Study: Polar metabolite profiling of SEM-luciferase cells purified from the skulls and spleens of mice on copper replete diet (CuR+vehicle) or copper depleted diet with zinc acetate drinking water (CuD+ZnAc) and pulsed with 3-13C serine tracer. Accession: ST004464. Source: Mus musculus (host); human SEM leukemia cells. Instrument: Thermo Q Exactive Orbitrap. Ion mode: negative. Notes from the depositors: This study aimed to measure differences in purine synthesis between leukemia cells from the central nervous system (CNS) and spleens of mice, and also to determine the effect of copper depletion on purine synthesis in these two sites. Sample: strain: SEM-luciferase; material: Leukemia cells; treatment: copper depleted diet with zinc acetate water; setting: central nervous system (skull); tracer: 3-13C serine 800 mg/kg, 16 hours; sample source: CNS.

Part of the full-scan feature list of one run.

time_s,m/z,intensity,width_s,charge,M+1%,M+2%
646,281.052,2.7e5,22,-,-,-
646,347.043,2.3e5,24,-,-,-
646,226.997,1.7e5,43,-,-,-
646,94.983,1.5e5,14,-,-,-
647,259.023,4.1e5,12,-,-,-
647,351.058,3.5e5,30,-,-,-
647,163.077,1.6e5,8,-,-,-
647,237.077,1.6e5,7,-,-,-
647,287.042,1.2e5,12,-,-,-
648,136.994,1.0e6,60,-,-,-
648,451.074,6.6e5,17,1,26,-
648,383.048,4.7e5,22,-,-,-
648,135.971,2.7e5,89,-,-,-
648,517.998,1.9e5,40,-,-,-
648,221.031,1.8e5,15,-,-,-
648,116.007,1.4e5,28,-,-,-
649,367.053,2.7e6,30,1,19,-
649,197.978,1.1e6,30,-,-,-
649,357.048,4.8e5,12,-,-,-
649,154.004,4.6e5,29,-,-,-
649,299.042,4.3e5,12,-,-,-
649,291.009,2.7e5,35,-,-,-
649,539.070,2.3e5,21,-,-,-
649,373.101,2.2e5,7,-,-,-
649,173.082,2.0e5,65,-,-,-
649,94.030,1.8e5,65,-,-,-
649,243.052,1.5e5,16,-,-,-
649,124.004,1.4e5,26,-,-,-
649,177.020,1.4e5,8,-,-,-
649,166.051,1.2e5,26,-,-,-
651,206.031,2.7e5,23,-,-,-
651,465.090,2.6e5,41,-,-,-
651,215.020,1.3e5,23,-,-,-
651,182.994,1.2e5,15,-,-,-
652,341.074,2.7e6,15,1,14,-
652,164.036,2.7e5,48,-,-,-
652,112.041,2.2e5,21,-,-,-
652,374.042,1.6e5,8,-,-,-
652,130.999,1.5e5,36,-,-,-
652,495.082,1.3e5,16,-,-,-
652,157.051,1.1e5,15,-,-,-
653,88.988,2.0e6,27,-,-,-
653,245.031,1.8e6,14,1,11,6
653,275.041,9.5e5,24,-,-,-
653,318.016,2.6e5,9,-,-,-
653,87.020,2.0e5,34,-,-,-
653,189.005,1.9e5,6,-,-,-
653,377.074,1.7e5,16,-,-,-
653,227.021,1.5e5,59,-,-,-
653,237.026,1.4e5,8,-,-,-
653,349.042,1.4e5,10,-,-,-
653,196.026,1.4e5,10,-,-,-
653,216.052,1.2e5,7,-,-,-
654,335.007,2.1e6,12,1,12,-
654,578.962,7.2e5,24,1,23,-
654,379.089,6.9e5,88,-,-,-
654,319.012,6.7e5,14,-,-,-
654,334.011,5.0e5,13,-,-,-
654,139.990,1.8e5,14,-,-,-
654,291.017,1.8e5,15,-,-,-
654,148.994,1.6e5,14,-,-,-
654,277.145,1.5e5,41,-,-,-
654,287.923,1.4e5,43,-,-,-
654,116.960,1.4e5,7,-,-,-
654,219.052,1.3e5,9,-,-,-
655,295.031,1.1e6,13,1,11,-
655,235.046,3.6e5,19,-,-,-
655,246.991,3.3e5,8,-,-,-
655,288.977,2.3e5,21,-,-,-
655,180.031,2.1e5,28,-,-,-
655,293.016,1.8e5,8,-,-,-
655,157.087,1.7e5,23,-,-,-
655,153.946,1.6e5,13,-,-,-
655,169.008,1.3e5,9,-,-,-
656,149.009,5.7e5,13,-,-,-
656,153.991,5.5e5,30,-,-,-
656,302.021,3.9e5,12,-,-,-
656,100.004,1.5e5,13,-,-,-
656,130.015,1.5e5,12,-,-,-
656,459.002,1.1e5,14,-,-,-
658,303.017,1.4e6,13,1,9,-
658,299.881,1.5e5,17,-,-,-
658,275.089,1.0e5,8,-,-,-
659,213.041,4.0e5,15,-,-,-
659,337.023,3.3e5,13,-,-,-
659,313.021,2.8e5,14,-,-,-
659,263.022,2.6e5,9,-,-,-
659,394.993,2.3e5,31,-,-,-
659,222.041,1.4e5,24,-,-,-
659,213.078,1.2e5,21,-,-,-
660,183.030,1.9e5,37,-,-,-
660,197.969,1.7e5,24,-,-,-
660,143.035,1.2e5,15,-,-,-
660,379.966,1.1e5,12,-,-,-
661,197.997,1.2e6,23,-,-,-
661,154.004,5.4e5,22,-,-,-
661,144.997,1.7e5,12,-,-,-
661,102.028,1.4e5,20,-,-,-
661,108.022,1.4e5,14,-,-,-
661,171.988,1.3e5,12,-,-,-
661,166.023,1.3e5,12,-,-,-
661,164.018,1.3e5,16,-,-,-
661,191.057,1.1e5,10,-,-,-
662,112.988,1.4e6,26,-,-,-
662,285.026,1.1e6,16,1,14,-
662,184.986,7.1e5,20,-,-,-
662,265.057,5.8e5,15,-,-,-
662,343.032,5.2e5,15,-,-,-
662,297.244,2.1e5,30,-,-,-
662,124.023,1.8e5,30,-,-,-
662,313.165,1.8e5,51,-,-,-
662,513.091,1.7e5,35,-,-,-
662,125.900,1.7e5,19,-,-,-
662,546.988,1.6e5,13,-,-,-
662,391.090,1.5e5,20,-,-,-
662,331.049,1.3e5,12,-,-,-
663,339.058,4.7e5,42,-,-,-
663,303.084,2.9e5,13,-,-,-
663,203.057,2.3e5,30,-,-,-
663,505.065,2.1e5,35,-,-,-
663,441.992,1.6e5,9,-,-,-
663,171.067,1.5e5,36,-,-,-
663,409.063,1.1e5,9,-,-,-
663,170.119,1.1e5,10,-,-,-
665,541.086,4.4e5,17,-,-,-
665,523.076,4.1e5,19,-,-,-
665,558.114,1.4e5,16,-,-,-
665,219.052,1.4e5,15,-,-,-
665,366.041,1.2e5,9,-,-,-
665,112.999,9.5e4,16,-,-,-
666,402.012,1.5e6,15,1,16,-
666,426.071,1.0e6,30,-,-,-
666,375.039,4.8e5,30,-,-,-
666,201.004,2.8e5,17,-,-,-
666,570.999,2.4e5,26,-,-,-
666,381.982,2.3e5,19,-,-,-
666,461.904,2.0e5,62,-,-,-
666,102.056,1.9e5,23,-,-,-
666,127.999,1.7e5,47,-,-,-
666,223.025,1.7e5,36,-,-,-
666,146.025,1.5e5,15,-,-,-
666,347.027,1.3e5,17,-,-,-
666,254.979,1.3e5,7,-,-,-
667,88.988,2.9e6,14,-,-,-
667,335.044,3.5e5,14,-,-,-
667,385.064,3.2e5,35,-,-,-
667,187.062,2.4e5,51,-,-,-
667,317.052,2.2e5,17,-,-,-
667,249.062,2.1e5,26,-,-,-
667,423.981,1.5e5,7,-,-,-
667,189.005,1.4e5,10,-,-,-
667,268.046,1.1e5,13,-,-,-
668,153.991,5.7e5,17,-,-,-
668,322.045,2.4e5,15,-,-,-
668,382.966,1.8e5,51,-,-,-
668,371.011,1.4e5,9,-,-,-
668,150.002,1.4e5,12,-,-,-
668,211.002,1.3e5,8,-,-,-
668,476.074,1.2e5,7,-,-,-
668,123.994,1.2e5,9,-,-,-
668,175.044,1.2e5,16,-,-,-
668,184.025,1.1e5,17,-,-,-
669,408.060,4.5e5,41,-,-,-
669,199.025,2.0e5,21,-,-,-
669,168.031,1.9e5,36,-,-,-
669,153.946,1.9e5,22,-,-,-
669,200.009,1.8e5,56,-,-,-
669,206.163,1.5e5,9,-,-,-
669,495.081,1.4e5,10,-,-,-
669,96.985,1.3e5,6,-,-,-
669,139.976,1.0e5,16,-,-,-
670,270.992,3.9e5,21,-,-,-
670,257.031,3.0e5,16,-,-,-
670,425.074,2.9e5,22,-,-,-
670,205.036,2.5e5,8,-,-,-
670,427.074,1.9e5,26,-,-,-
670,273.062,1.6e5,13,-,-,-
670,174.963,1.5e5,61,-,-,-
670,211.025,1.4e5,7,-,-,-
670,107.000,1.3e5,9,-,-,-
670,424.042,1.3e5,9,-,-,-
670,215.978,1.0e5,7,-,-,-
672,305.052,1.1e6,17,-,-,-
672,410.103,2.5e5,23,-,-,-
672,241.036,2.4e5,28,-,-,-
672,179.035,1.9e5,20,-,-,-
672,200.003,1.7e5,13,-,-,-
672,315.001,1.6e5,12,-,-,-
672,139.023,1.5e5,13,-,-,-
672,112.004,1.5e5,20,-,-,-
672,124.998,1.4e5,20,-,-,-
672,142.051,1.3e5,17,-,-,-
672,201.982,1.2e5,8,-,-,-
673,312.008,1.1e6,16,-,-,-
673,197.997,1.0e6,17,-,-,-
673,279.036,9.6e5,15,-,-,-
673,393.049,8.8e5,15,1,22,-
673,425.039,6.3e5,8,-,-,-
673,207.030,2.9e5,62,-,-,-
673,426.058,1.6e5,10,-,-,-
